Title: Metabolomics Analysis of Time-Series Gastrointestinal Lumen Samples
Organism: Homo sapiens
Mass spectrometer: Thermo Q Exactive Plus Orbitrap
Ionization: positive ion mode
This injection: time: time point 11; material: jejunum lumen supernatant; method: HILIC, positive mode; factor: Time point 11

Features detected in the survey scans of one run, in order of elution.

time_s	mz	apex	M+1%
480	437.164	1.4e6	21
480	511.165	1.2e6	23
480	197.090	4.8e5	-
480	425.252	2.2e6	22
480	295.130	2.2e6	18
480	102.128	1.9e6	-
480	253.119	1.8e6	11
480	447.221	1.7e6	-
480	145.170	1.2e6	-
480	100.112	8.3e5	6
480	284.161	7.0e5	9
480	510.234	5.5e5	22
480	356.181	5.2e5	-
480	447.235	5.0e5	-
480	317.112	4.5e5	-
481	425.240	2.5e6	24
481	118.065	2.2e6	-
481	115.123	1.8e6	7
481	223.108	1.8e6	13
481	182.166	1.7e6	-
481	141.139	1.6e6	9
481	310.177	1.5e6	22
481	488.252	1.3e6	36
481	324.154	1.0e6	-
481	421.213	9.6e5	24
481	443.195	9.2e5	14
481	214.121	7.1e5	-
481	379.196	7.1e5	-
481	134.118	7.0e5	-
481	354.166	6.3e5	-
481	143.155	6.3e5	-
481	791.395	5.7e5	38
481	302.172	1.4e6	18
481	117.139	7.5e5	-
481	287.125	4.5e5	-
481	190.108	2.9e6	8
481	88.076	2.4e6	-
481	343.199	1.2e6	21
481	474.257	1.0e6	23
481	220.061	8.4e5	7
481	514.288	5.5e5	-
481	442.183	5.3e5	-
481	402.224	4.5e5	-
482	290.172	7.1e5	-
482	304.188	6.7e5	-
482	86.097	4.7e5	-
482	320.182	4.5e5	-
482	247.130	1.6e6	10
482	245.078	1.4e6	-
482	217.082	6.6e5	-
482	213.134	5.6e5	-
482	552.268	5.4e5	32
483	70.065	3.1e6	-
483	203.140	6.9e5	-
483	473.262	4.9e5	-
483	279.138	4.4e5	-
483	294.146	2.4e6	15
483	318.167	1.6e6	14
483	184.181	1.5e6	12
483	429.235	1.5e6	22
483	114.092	1.3e6	-
483	129.103	6.6e5	-
483	451.218	5.7e5	22
483	98.097	5.2e5	-
483	491.236	4.3e5	-
484	116.107	2.3e6	-
484	373.282	1.6e6	23
484	210.197	1.5e6	-
484	753.394	5.1e5	78
484	96.081	5.0e5	-
484	636.373	4.7e5	40
484	244.093	4.5e5	-
484	402.236	7.0e5	10
484	197.090	6.4e5	-
484	322.213	5.4e5	22
484	214.147	5.2e5	-
484	144.983	5.2e5	-
485	72.081	2.3e6	7
485	304.151	9.3e5	13
485	541.299	8.0e5	24
485	349.152	6.6e5	-
485	284.161	6.4e5	-
485	344.183	3.2e6	16
485	226.119	1.5e6	12
485	489.203	1.2e6	25
485	198.089	8.9e5	-
485	210.077	5.4e5	-
485	451.187	5.1e5	-
486	299.068	5.6e5	-
486	387.152	4.9e5	-
486	124.040	2.7e6	6
486	322.144	2.0e6	15
486	351.165	1.6e6	13
486	114.092	1.3e6	-
486	367.172	5.8e5	-
486	395.193	4.3e5	-
487	504.247	2.7e6	27
487	294.155	1.4e6	-
487	317.183	1.3e6	15
487	283.130	8.6e5	16
487	219.098	5.6e5	-
487	472.278	5.3e5	-
487	470.226	1.3e6	24
487	176.092	1.0e6	-
487	282.143	9.0e5	-
487	432.210	5.1e5	-
488	280.091	2.3e6	9
488	537.193	1.8e6	26
488	517.263	1.0e6	22
488	241.083	8.0e5	-
488	225.088	7.2e5	-
488	298.138	7.0e5	17
488	515.211	6.6e5	-
488	518.247	6.2e5	-
488	86.097	4.8e5	-
488	214.031	5.2e5	-
488	171.113	4.4e5	-
488	454.267	3.1e6	23
488	355.162	7.9e5	16
488	226.072	7.9e5	-
488	408.199	7.4e5	-
488	581.208	5.0e5	42
488	228.098	4.9e5	-
489	341.183	4.8e5	-
489	320.183	3.2e6	13
489	290.172	2.8e6	10
489	273.145	1.6e6	17
489	72.081	1.6e6	-
489	695.410	9.2e5	36
489	312.154	6.3e5	-
489	476.250	5.4e5	-
489	342.165	5.2e5	-
490	405.235	2.1e6	18
490	303.146	1.7e6	20
490	239.103	9.0e5	-
490	427.217	4.9e5	-
490	447.247	4.4e5	-
490	775.398	1.7e6	39
490	417.235	9.6e5	22
490	717.392	4.9e5	36
490	461.261	4.5e5	-
490	289.140	4.3e5	-
490	300.145	4.3e5	-
491	753.416	1.5e6	43
491	292.203	1.1e6	18
491	396.192	8.5e5	-
491	280.130	8.1e5	31
491	677.330	5.0e5	-
491	167.155	9.2e5	-
491	633.293	7.4e5	-
491	189.124	5.1e5	-
492	93.074	2.1e6	-
492	94.080	1.9e6	-
492	154.059	8.3e5	-
492	114.067	7.4e5	-
492	214.034	6.0e5	-
492	596.353	5.8e5	34
492	352.151	5.8e5	-
492	133.074	3.0e6	2
492	348.178	1.5e6	13
492	214.149	5.6e5	-
492	136.093	4.6e5	-
493	325.177	2.3e6	19
493	391.231	1.7e6	14
493	318.167	1.1e6	13
493	268.127	1.1e6	8
493	571.321	8.2e5	27
493	295.130	8.0e5	-
493	237.091	5.7e5	-
493	88.076	2.3e6	-
493	278.118	1.5e6	7
493	658.379	9.5e5	40
493	228.135	9.5e5	-
493	217.130	8.9e5	-
493	382.246	6.1e5	14
493	316.115	6.0e5	-
493	492.279	4.9e5	-
493	366.215	4.7e5	-
494	282.143	1.1e6	12
494	320.125	8.4e5	20
494	361.209	2.7e6	16
494	276.156	1.9e6	9
494	146.082	1.6e6	-
494	359.266	1.6e6	23
494	462.233	1.2e6	17
494	383.191	9.8e5	18
494	227.101	8.7e5	-
494	402.236	6.3e5	-
494	250.129	4.6e5	-
494	88.076	2.3e6	-
494	247.093	1.5e6	10
494	270.146	1.5e6	16
494	539.320	1.3e6	24
494	199.108	1.0e6	-
494	638.293	9.8e5	38
494	198.088	8.6e5	-
494	408.200	8.1e5	-
494	258.146	7.6e5	-
494	298.138	5.1e5	-
494	424.218	4.9e5	-
495	254.112	2.9e6	10
495	314.172	2.2e6	14
495	118.065	2.2e6	-
495	215.103	6.2e5	-
495	118.087	1.9e6	-
496	704.868	1.1e6	94
496	239.103	8.4e5	-
496	264.102	8.4e5	-
496	530.283	4.6e5	-
496	375.171	4.5e5	-
496	367.199	1.9e6	-
496	658.283	6.6e5	31
496	677.361	6.6e5	32
496	479.139	5.4e5	24
497	636.301	2.0e6	32
497	303.167	9.7e5	16
497	332.182	7.2e5	-
497	655.379	7.2e5	34
497	389.204	3.0e6	18
497	288.156	1.5e6	12
497	547.326	6.3e5	32
497	411.186	5.7e5	-
498	394.183	1.6e6	19
498	244.093	1.4e6	11
498	320.183	1.2e6	14
498	307.101	4.9e5	-
498	116.107	1.5e6	-
498	582.326	1.3e6	32
498	492.214	5.0e5	-
499	485.273	2.3e6	22
499	404.215	1.3e6	14
499	381.177	1.0e6	14
499	223.021	8.3e5	-
499	619.334	7.6e5	-
499	561.268	6.8e5	29
499	426.197	4.4e5	-
499	262.129	1.2e6	-
499	272.161	8.7e5	12
500	580.274	7.4e5	24
500	175.108	4.6e5	-
500	681.395	1.5e6	36
500	279.102	1.1e6	-
500	317.183	9.2e5	12
500	474.257	5.6e5	-
500	619.835	5.2e5	-
500	302.124	4.8e5	-
500	360.189	4.6e5	-
500	456.319	1.9e6	23
500	276.156	1.3e6	11
500	258.134	7.8e5	-
500	214.031	5.4e5	-
500	827.899	5.2e5	77
501	75.100	1.5e6	-
501	72.081	1.4e6	-
501	667.379	1.3e6	41
501	306.167	9.3e5	-
501	408.200	6.2e5	11
501	113.000	5.2e5	-
501	689.361	4.6e5	31
501	391.162	4.4e5	-
501	118.087	1.9e6	-
501	873.967	1.3e6	95
501	374.204	8.7e5	-
501	486.257	5.8e5	23
501	130.063	5.6e5	-
501	345.177	5.3e5	-
501	395.193	4.5e5	-
502	362.193	2.6e6	20
502	102.055	2.0e6	-
502	266.103	7.9e5	13
502	490.252	5.2e5	13
502	200.176	4.8e5	-
502	214.150	4.3e5	-
503	427.220	1.1e6	20
503	259.130	7.7e5	-
503	206.103	6.7e5	-
503	423.199	6.7e5	-
503	382.162	5.8e5	-
503	375.188	2.2e6	16
503	382.246	1.5e6	17
503	303.131	1.2e6	11
503	116.107	1.2e6	-
503	344.135	1.2e6	21
503	342.167	1.1e6	15
503	545.310	8.7e5	56
503	462.183	5.5e5	22
503	381.188	5.5e5	-
503	397.171	5.0e5	-
504	318.167	1.7e6	16
504	294.146	1.5e6	14
504	112.087	9.7e5	-
504	337.161	9.0e5	16
504	79.092	6.1e5	-
504	107.087	5.6e5	-
504	509.291	5.3e5	82
504	214.145	4.6e5	-
505	310.141	1.9e6	13
505	582.326	9.4e5	-
505	477.757	5.6e5	51
505	419.215	4.9e5	-
505	269.114	2.6e6	13
505	118.065	2.3e6	-
505	330.167	1.1e6	17
505	347.193	1.1e6	14
505	810.417	6.0e5	48
506	288.156	2.3e6	16
506	88.076	2.1e6	-
506	278.118	1.2e6	-
506	141.001	2.4e6	-
506	881.964	1.3e6	125
506	116.107	1.2e6	-
506	148.043	7.2e5	-
506	281.151	5.8e5	20
506	214.031	4.9e5	-
506	565.266	4.3e5	30
507	233.114	3.2e6	10
507	390.199	2.2e6	10
507	355.160	2.1e6	15
507	488.273	2.0e6	-
507	423.188	1.1e6	20
507	598.282	9.6e5	27
507	465.199	7.5e5	23
507	723.406	7.1e5	38
507	464.215	6.8e5	24
507	510.255	6.6e5	27
507	412.181	6.5e5	-
507	665.349	5.4e5	-
507	504.210	1.1e6	25
507	320.161	1.0e6	19
507	336.156	9.7e5	-
507	587.305	9.5e5	33
507	444.247	6.5e5	23
507	365.157	4.6e5	-
508	439.267	9.6e5	27
508	596.331	7.4e5	77
508	211.072	6.7e5	-
508	183.075	6.6e5	-
508	311.125	2.9e6	18
508	102.128	1.5e6	-
508	440.252	1.1e6	-
508	262.141	9.1e5	-
508	823.470	8.2e5	38
509	273.109	2.9e6	12
509	304.151	1.8e6	11
509	72.081	1.6e6	7
509	116.107	1.2e6	-
509	713.363	1.0e6	-
509	297.109	9.4e5	11
509	388.220	5.9e5	-
509	502.252	5.0e5	-
509	503.209	4.5e5	-
509	88.076	2.4e6	-
509	306.167	2.3e6	12
509	374.204	2.2e6	15
509	296.125	1.2e6	15
509	460.241	5.4e5	19
509	290.135	4.7e5	-
509	396.187	4.7e5	-
509	294.112	4.4e5	-
509	300.109	1.6e6	10
509	601.321	4.6e5	-
509	401.288	4.5e5	-
509	469.278	4.3e5	-
510	259.141	6.0e5	-
510	401.204	2.8e6	21
510	318.167	2.5e6	13
510	120.066	1.2e6	-
510	278.124	9.8e5	-
510	422.215	7.8e5	21
510	329.183	6.7e5	-
510	406.183	5.5e5	-
510	547.236	5.5e5	26
511	180.087	3.1e6	8
511	303.167	2.8e6	11
511	118.087	1.9e6	-
511	389.204	1.6e6	-
511	451.205	9.9e5	-
511	320.183	8.7e5	19
511	466.194	6.4e5	-
511	276.120	5.8e5	-
511	593.258	5.0e5	-
511	661.354	4.5e5	-
511	411.186	4.4e5	-
511	300.156	1.7e6	16
511	426.155	1.7e6	17
511	352.199	1.6e6	14
511	418.157	1.4e6	16
511	162.076	1.3e6	-
511	302.124	1.1e6	-
511	348.178	9.3e5	17
511	458.252	7.9e5	34
511	522.204	7.6e5	26
511	456.247	7.4e5	22
511	155.093	7.2e5	-
511	441.155	6.2e5	21
511	202.069	4.6e5	-
511	833.438	4.4e5	103
512	347.193	6.7e5	-
512	311.133	1.8e6	12
512	431.215	1.5e6	20
